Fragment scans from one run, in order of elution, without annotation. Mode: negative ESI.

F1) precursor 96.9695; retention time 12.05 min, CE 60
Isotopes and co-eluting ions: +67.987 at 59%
78.9591 , 999; 96.9697 , 94

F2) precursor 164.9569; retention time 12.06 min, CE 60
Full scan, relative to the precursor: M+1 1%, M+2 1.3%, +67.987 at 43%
78.9591 , 999; 96.9697 , 500

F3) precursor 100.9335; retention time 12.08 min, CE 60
83.9309 , 176; 100.9337 , 999

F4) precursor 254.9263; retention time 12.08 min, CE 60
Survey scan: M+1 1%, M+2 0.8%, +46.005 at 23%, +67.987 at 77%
78.9591 , 999; 186.9391 , 291

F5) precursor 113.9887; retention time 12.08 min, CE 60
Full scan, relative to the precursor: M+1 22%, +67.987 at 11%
68.9958 , 999; 69.9992 , 951; 113.9890 , 52

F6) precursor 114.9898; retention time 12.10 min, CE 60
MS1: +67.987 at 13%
68.9958 , 999; 97.9313 , 32; 99.9259 , 88; 102.9891 , 52; 114.9900 , 33

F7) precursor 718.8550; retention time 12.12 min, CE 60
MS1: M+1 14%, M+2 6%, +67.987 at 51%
112.9857 , 56; 118.9664 , 375; 146.9613 , 789; 148.9565 , 38; 174.9561 , 999; 242.9432 , 495; 281.2296 , 36; 310.9312 , 63; 537.3146 , 36; 553.5901 , 32

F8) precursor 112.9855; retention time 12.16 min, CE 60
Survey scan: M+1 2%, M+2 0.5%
68.9958 , 999

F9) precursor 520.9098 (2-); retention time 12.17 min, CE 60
78.9590 , 64; 112.9857 , 999; 180.9220 , 77; 180.9733 , 197; 192.9196 , 68; 220.9147 , 91; 248.9603 , 119; 260.9065 , 57; 288.9023 , 93; 338.8786 , 141

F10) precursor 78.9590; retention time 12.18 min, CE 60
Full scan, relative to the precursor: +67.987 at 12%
62.9641 , 10; 78.9591 , 999

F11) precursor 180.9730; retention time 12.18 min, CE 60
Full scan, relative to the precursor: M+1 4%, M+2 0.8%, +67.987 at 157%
68.9958 , 999; 86.9864 , 236; 112.9857 , 523

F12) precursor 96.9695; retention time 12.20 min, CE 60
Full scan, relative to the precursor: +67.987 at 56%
78.9591 , 999; 96.9696 , 89

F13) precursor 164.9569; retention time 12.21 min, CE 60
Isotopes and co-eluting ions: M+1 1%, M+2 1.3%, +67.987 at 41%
78.9591 , 999; 96.9697 , 510

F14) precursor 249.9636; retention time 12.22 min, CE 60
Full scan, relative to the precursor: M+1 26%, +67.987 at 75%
60.9872 , 234; 68.9958 , 923; 69.9990 , 290; 78.9590 , 379; 112.9858 , 837; 113.9890 , 999; 136.9331 , 114; 154.9742 , 221; 155.9775 , 230; 222.9437 , 103

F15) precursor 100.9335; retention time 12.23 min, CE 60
83.9309 , 163; 100.9337 , 999

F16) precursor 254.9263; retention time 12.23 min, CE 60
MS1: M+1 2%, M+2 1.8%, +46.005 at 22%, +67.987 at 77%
78.9591 , 999; 186.9391 , 277

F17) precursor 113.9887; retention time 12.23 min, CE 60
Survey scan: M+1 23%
68.9958 , 999; 69.9992 , 932; 113.9892 , 50

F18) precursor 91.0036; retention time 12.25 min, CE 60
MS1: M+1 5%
70.4022 , 903; 83.9303 , 945; 89.0021 , 999

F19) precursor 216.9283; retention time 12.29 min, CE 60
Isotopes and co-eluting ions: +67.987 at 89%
78.9591 , 999; 96.9697 , 434

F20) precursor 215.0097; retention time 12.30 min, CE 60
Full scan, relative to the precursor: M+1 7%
68.9956 , 63; 78.9590 , 245; 112.9857 , 62; 116.0135 , 27; 144.0092 , 658; 171.0200 , 73; 215.0101 , 999

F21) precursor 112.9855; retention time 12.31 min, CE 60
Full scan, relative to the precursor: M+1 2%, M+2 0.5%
68.9958 , 999

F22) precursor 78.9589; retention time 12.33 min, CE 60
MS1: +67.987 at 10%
62.9642 , 9; 78.9591 , 999

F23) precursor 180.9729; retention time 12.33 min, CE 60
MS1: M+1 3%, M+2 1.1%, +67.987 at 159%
68.9958 , 999; 86.9864 , 240; 112.9857 , 523

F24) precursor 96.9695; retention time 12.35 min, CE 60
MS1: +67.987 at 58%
78.9591 , 999; 96.9697 , 87

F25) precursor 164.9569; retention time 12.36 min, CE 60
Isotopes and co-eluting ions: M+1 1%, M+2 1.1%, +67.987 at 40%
78.9591 , 999; 96.9697 , 517

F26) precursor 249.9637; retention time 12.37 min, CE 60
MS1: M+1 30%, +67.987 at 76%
60.9871 , 253; 68.9958 , 980; 69.9990 , 267; 78.9591 , 325; 112.9856 , 999; 113.9890 , 836; 154.9738 , 199; 155.9781 , 199; 181.9253 , 139; 234.2279 , 114

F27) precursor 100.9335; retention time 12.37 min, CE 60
83.9309 , 179; 100.9337 , 999

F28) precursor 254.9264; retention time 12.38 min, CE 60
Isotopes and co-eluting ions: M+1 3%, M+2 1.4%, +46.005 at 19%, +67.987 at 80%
78.9591 , 999; 186.9391 , 269

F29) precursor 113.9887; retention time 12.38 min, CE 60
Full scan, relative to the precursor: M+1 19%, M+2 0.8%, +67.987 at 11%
68.9958 , 999; 69.9991 , 886; 113.9890 , 42

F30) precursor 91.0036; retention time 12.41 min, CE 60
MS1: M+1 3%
59.2715 , 821; 70.2810 , 999; 78.1203 , 896

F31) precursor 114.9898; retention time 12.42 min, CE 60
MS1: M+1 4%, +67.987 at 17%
68.9958 , 999; 69.9991 , 33; 99.9258 , 59; 102.9888 , 55

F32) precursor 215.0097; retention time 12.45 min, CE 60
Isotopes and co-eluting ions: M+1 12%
68.9958 , 74; 78.9591 , 209; 112.9858 , 53; 144.0092 , 371; 146.9464 , 14; 171.0204 , 29; 215.0101 , 999

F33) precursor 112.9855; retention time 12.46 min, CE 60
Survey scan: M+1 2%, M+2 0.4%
68.9958 , 999

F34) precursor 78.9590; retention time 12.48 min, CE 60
62.9642 , 9; 78.9591 , 999

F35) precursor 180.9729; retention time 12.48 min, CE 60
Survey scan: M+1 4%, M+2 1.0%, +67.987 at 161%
68.9958 , 999; 86.9865 , 217; 112.9857 , 494

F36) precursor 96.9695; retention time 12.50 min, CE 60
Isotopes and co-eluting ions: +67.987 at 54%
78.9591 , 999; 96.9697 , 91

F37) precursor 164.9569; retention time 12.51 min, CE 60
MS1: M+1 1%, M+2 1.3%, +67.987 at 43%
78.9591 , 999; 96.9697 , 516

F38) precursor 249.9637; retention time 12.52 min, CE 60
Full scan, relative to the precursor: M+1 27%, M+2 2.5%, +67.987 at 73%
51.0159 , 57; 60.9871 , 245; 61.9884 , 113; 68.9958 , 999; 69.9991 , 284; 78.9591 , 220; 112.9858 , 757; 113.9891 , 841; 154.9738 , 176; 155.9774 , 169

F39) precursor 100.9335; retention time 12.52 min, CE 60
83.9309 , 166; 100.9337 , 999

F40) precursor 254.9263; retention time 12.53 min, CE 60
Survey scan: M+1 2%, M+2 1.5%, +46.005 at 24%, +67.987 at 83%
78.9591 , 999; 186.9391 , 290

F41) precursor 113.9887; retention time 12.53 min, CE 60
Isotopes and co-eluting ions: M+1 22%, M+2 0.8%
68.9958 , 999; 69.9992 , 945; 113.9890 , 47

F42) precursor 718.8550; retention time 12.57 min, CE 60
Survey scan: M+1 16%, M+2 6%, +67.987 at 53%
112.9859 , 68; 118.9661 , 368; 146.9613 , 888; 148.9562 , 49; 174.9562 , 999; 242.9436 , 634; 242.9667 , 59; 310.9313 , 66; 537.7686 , 42; 694.7047 , 38

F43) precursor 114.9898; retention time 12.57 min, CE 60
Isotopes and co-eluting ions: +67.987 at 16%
68.9958 , 999; 69.9990 , 34; 99.9258 , 67; 102.9887 , 49

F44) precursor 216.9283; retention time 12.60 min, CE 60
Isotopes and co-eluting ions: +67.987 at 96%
68.9957 , 36; 78.9591 , 999; 96.9697 , 442; 112.9857 , 30

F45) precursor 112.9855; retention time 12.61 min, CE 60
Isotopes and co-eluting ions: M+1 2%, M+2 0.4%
68.9958 , 999

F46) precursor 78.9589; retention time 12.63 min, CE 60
62.9642 , 9; 78.9591 , 999

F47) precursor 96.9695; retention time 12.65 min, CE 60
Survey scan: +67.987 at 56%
78.9591 , 999; 96.9696 , 95

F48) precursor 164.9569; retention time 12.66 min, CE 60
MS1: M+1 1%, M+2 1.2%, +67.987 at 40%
78.9591 , 999; 96.9697 , 508

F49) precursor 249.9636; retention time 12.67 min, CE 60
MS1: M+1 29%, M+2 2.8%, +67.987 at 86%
60.9871 , 279; 68.9958 , 999; 69.9991 , 366; 78.9590 , 267; 112.9856 , 833; 113.9890 , 907; 136.9320 , 106; 154.9741 , 163; 155.9775 , 264; 180.9228 , 72

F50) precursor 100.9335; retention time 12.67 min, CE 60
83.9309 , 168; 98.9319 , 6; 100.9337 , 999

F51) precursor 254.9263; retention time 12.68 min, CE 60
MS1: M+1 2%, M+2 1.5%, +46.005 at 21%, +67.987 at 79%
78.9591 , 999; 186.9392 , 298

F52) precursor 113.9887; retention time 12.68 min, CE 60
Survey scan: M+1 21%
68.9958 , 999; 69.9992 , 947; 113.9890 , 44

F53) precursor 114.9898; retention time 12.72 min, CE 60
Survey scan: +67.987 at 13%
68.9958 , 999; 69.9992 , 37; 99.9257 , 58; 102.9887 , 51

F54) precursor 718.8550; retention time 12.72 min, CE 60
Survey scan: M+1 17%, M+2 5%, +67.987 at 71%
112.9858 , 80; 118.9664 , 392; 146.9613 , 776; 148.9565 , 55; 174.9563 , 999; 242.9437 , 521; 249.8443 , 36; 282.8877 , 45; 310.9317 , 81; 502.0706 , 41

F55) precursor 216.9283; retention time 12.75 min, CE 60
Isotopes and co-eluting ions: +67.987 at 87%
68.9957 , 39; 78.9591 , 999; 96.9697 , 415

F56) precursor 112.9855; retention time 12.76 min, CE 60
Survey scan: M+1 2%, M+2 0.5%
68.9958 , 999

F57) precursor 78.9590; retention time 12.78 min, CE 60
62.9641 , 8; 78.9591 , 999

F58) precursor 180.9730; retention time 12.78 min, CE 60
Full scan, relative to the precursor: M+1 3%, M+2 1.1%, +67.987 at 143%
68.9958 , 999; 86.9864 , 226; 112.9857 , 471

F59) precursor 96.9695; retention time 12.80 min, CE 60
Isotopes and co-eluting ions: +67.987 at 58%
78.9591 , 999; 96.9697 , 89

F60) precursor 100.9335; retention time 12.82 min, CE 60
83.9309 , 175; 100.9337 , 999

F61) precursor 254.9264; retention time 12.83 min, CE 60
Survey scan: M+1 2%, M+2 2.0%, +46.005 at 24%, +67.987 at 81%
78.9591 , 999; 186.9392 , 289

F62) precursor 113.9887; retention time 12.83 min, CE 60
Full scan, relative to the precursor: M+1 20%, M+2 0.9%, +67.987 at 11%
68.9958 , 999; 69.9992 , 926; 113.9891 , 44

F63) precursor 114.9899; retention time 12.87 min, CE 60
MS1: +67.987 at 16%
68.9958 , 999; 99.9258 , 45; 102.9889 , 58

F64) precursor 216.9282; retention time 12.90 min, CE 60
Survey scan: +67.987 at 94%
68.9958 , 33; 78.9591 , 999; 96.9697 , 466

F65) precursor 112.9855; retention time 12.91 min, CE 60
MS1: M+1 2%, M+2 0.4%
68.9958 , 999

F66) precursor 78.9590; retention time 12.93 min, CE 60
62.9641 , 8; 78.9591 , 999

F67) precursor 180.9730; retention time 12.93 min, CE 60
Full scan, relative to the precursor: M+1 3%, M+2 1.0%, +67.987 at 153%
68.9958 , 999; 86.9864 , 225; 112.9857 , 461

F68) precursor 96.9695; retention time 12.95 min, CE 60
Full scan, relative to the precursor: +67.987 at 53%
78.9591 , 999; 96.9697 , 91

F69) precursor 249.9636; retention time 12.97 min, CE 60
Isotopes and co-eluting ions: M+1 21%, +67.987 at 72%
58.9914 , 104; 60.9871 , 191; 68.9959 , 999; 69.9992 , 311; 78.9591 , 276; 112.9858 , 719; 113.9891 , 732; 136.9325 , 181; 154.9737 , 122; 155.9773 , 195

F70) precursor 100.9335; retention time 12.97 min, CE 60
83.9309 , 180; 100.9337 , 999

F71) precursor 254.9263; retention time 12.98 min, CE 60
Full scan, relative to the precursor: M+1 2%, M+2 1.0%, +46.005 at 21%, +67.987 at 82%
78.9591 , 999; 186.9392 , 285

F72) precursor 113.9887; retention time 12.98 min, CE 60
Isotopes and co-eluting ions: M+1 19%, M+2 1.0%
68.9958 , 999; 69.9992 , 956; 113.9890 , 50

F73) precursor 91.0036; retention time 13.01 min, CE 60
65.7715 , 999; 67.4866 , 842; 72.3140 , 839

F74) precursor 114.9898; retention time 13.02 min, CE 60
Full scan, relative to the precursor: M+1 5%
68.9958 , 999; 99.9259 , 44; 102.9888 , 56

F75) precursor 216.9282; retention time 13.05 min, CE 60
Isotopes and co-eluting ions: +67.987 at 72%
68.9957 , 32; 78.9591 , 999; 96.9697 , 444

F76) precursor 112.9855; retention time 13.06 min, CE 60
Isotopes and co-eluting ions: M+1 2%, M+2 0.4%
68.9958 , 999

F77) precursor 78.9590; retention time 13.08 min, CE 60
62.9642 , 8; 78.9591 , 999

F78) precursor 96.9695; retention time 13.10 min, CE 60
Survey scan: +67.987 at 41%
78.9591 , 999; 96.9697 , 92

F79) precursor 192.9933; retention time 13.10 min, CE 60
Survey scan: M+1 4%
61.0240 , 913; 78.9590 , 121; 89.9256 , 110; 90.9337 , 308; 102.9336 , 384; 104.9095 , 225; 105.0138 , 999; 130.9399 , 288; 149.0037 , 851; 192.9932 , 164

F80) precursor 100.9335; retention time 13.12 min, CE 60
83.9309 , 176; 100.9337 , 999

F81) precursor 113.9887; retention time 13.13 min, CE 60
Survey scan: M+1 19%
68.9958 , 999; 69.9992 , 936; 113.9891 , 49

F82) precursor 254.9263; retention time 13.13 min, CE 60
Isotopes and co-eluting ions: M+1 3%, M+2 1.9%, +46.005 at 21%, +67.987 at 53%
78.9591 , 999; 186.9392 , 263

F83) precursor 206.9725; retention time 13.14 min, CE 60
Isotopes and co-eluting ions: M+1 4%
73.0297 , 34; 75.0032 , 987; 78.9591 , 794; 94.9932 , 113; 118.9931 , 999; 161.0462 , 42; 162.8954 , 159; 162.9830 , 874; 206.9732 , 148

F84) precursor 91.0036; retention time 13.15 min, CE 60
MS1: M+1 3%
50.3875 , 710; 50.5126 , 646; 50.5764 , 642; 51.2124 , 681; 63.9230 , 755; 70.8030 , 802; 78.6669 , 923; 82.7867 , 828; 86.4153 , 999

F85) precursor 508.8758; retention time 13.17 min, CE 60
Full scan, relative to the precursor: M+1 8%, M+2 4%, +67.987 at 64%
78.9592 , 93; 118.9663 , 578; 146.9615 , 999; 174.9561 , 872; 282.8545 , 107; 304.9145 , 377; 310.8470 , 84; 366.8380 , 80; 394.8353 , 74; 412.8419 , 104

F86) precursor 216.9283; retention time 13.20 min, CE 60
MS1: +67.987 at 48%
68.9958 , 31; 78.9591 , 999; 96.9697 , 416

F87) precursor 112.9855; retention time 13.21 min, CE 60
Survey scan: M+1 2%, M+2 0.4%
68.9958 , 999

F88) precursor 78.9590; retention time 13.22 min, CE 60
62.9641 , 8; 78.9591 , 999

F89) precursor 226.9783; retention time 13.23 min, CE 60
62.9642 , 42; 68.9958 , 282; 78.9591 , 999; 112.9856 , 87; 136.9323 , 360; 164.9272 , 193; 180.9222 , 160

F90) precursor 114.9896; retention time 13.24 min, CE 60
68.9958 , 999; 97.9315 , 37

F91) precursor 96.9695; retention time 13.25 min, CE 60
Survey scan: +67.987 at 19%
78.9591 , 999; 96.9697 , 87

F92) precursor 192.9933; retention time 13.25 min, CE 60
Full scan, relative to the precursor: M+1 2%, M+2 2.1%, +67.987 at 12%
61.0240 , 833; 78.9589 , 142; 79.9574 , 71; 90.9336 , 137; 102.9336 , 155; 104.9094 , 205; 105.0138 , 999; 130.9399 , 198; 149.0037 , 810; 192.9931 , 132

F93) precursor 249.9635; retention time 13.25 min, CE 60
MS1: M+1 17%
58.9915 , 60; 60.9872 , 268; 61.9884 , 57; 68.9958 , 999; 69.9991 , 325; 78.9590 , 102; 112.9857 , 360; 113.9891 , 401; 154.9739 , 242; 155.9773 , 198

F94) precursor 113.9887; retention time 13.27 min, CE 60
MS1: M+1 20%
68.9958 , 999; 69.9991 , 946; 113.9890 , 48

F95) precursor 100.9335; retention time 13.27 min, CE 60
83.9309 , 178; 100.9337 , 999

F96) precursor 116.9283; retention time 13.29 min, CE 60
99.9259 , 934; 116.9287 , 999

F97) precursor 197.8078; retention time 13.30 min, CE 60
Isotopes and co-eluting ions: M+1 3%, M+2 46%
61.9884 , 37; 160.8423 , 366; 162.8393 , 999; 197.8082 , 299

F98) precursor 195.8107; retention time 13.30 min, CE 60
110.9758 , 49; 160.8423 , 999; 195.8112 , 242

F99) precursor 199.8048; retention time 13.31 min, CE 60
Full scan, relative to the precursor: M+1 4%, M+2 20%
61.9884 , 32; 162.8393 , 999; 164.8362 , 908; 199.8052 , 463

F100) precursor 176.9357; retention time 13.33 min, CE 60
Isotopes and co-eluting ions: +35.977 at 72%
78.9591 , 999; 158.9255 , 85; 176.9360 , 62

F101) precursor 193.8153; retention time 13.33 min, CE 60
53.4936 , 58; 63.1973 , 61; 78.9591 , 999; 85.7155 , 73; 90.3874 , 63; 91.4601 , 225; 93.5766 , 65; 96.9695 , 210; 100.2061 , 82; 165.4835 , 78

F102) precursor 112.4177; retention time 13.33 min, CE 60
68.9957 , 999

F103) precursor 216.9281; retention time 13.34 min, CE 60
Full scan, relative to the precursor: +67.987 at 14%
78.9591 , 999; 96.9697 , 466

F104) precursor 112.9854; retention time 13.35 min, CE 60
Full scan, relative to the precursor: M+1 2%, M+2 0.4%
68.9958 , 999

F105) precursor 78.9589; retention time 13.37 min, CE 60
62.9641 , 8; 78.9591 , 999

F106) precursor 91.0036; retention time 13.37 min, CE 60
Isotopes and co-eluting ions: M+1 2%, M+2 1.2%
50.9792 , 850; 52.2958 , 873; 66.7824 , 999

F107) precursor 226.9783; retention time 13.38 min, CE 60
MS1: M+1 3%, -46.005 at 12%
62.9642 , 41; 68.9958 , 778; 78.9591 , 999; 112.9857 , 319; 136.9323 , 358; 164.9272 , 194; 180.9224 , 159

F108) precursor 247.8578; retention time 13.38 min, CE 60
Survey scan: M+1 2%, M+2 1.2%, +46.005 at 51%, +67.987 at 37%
78.9591 , 999; 247.8582 , 821

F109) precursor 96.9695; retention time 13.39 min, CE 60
78.9591 , 999; 96.9697 , 91

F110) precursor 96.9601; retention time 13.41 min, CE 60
78.9591 , 999

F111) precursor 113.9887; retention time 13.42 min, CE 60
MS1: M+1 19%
68.9958 , 999; 69.9992 , 967; 113.9891 , 48

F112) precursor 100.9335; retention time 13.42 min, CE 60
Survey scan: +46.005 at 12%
59.0138 , 31; 67.0158 , 9; 73.0296 , 72; 83.9309 , 177; 100.9337 , 999

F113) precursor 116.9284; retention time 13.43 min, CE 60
99.9259 , 927; 116.9287 , 999

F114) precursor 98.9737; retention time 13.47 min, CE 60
78.9591 , 384; 80.9633 , 999; 81.9533 , 55; 98.9739 , 119

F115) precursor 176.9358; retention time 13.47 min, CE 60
78.9591 , 999; 158.9255 , 91; 176.9361 , 61

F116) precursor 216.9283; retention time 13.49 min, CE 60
78.9591 , 999; 96.9603 , 109; 96.9697 , 453

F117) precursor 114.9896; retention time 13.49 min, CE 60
68.9958 , 999; 78.9591 , 108; 97.9314 , 240

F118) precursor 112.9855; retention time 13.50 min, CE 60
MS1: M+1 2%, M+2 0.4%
68.9958 , 999

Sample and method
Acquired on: Thermo Q Exactive Orbitrap
Preparation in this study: Freeze-dried leaf powder extracted with cold 80% ethanol, sonicated, dried and reconstituted in 50% methanol; UHPLC BEH C18 with water/methanol 0.1% formic acid gradient, Q Exactive Orbitrap, positive and negative modes.
This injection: run type: standard; method: negative mode; material: salicylic acid, abscisic acid, jasmonic acid, hydroxytyrosol mix; chromatography: Reversed phase; ACQUITY UPLC BEH C18 (100 x 2.1mm,1.7um)
Title: Untargeted metabolomics of Quercus ilex seedlings under drought and Phytophthora cinnamomi inoculation stresses
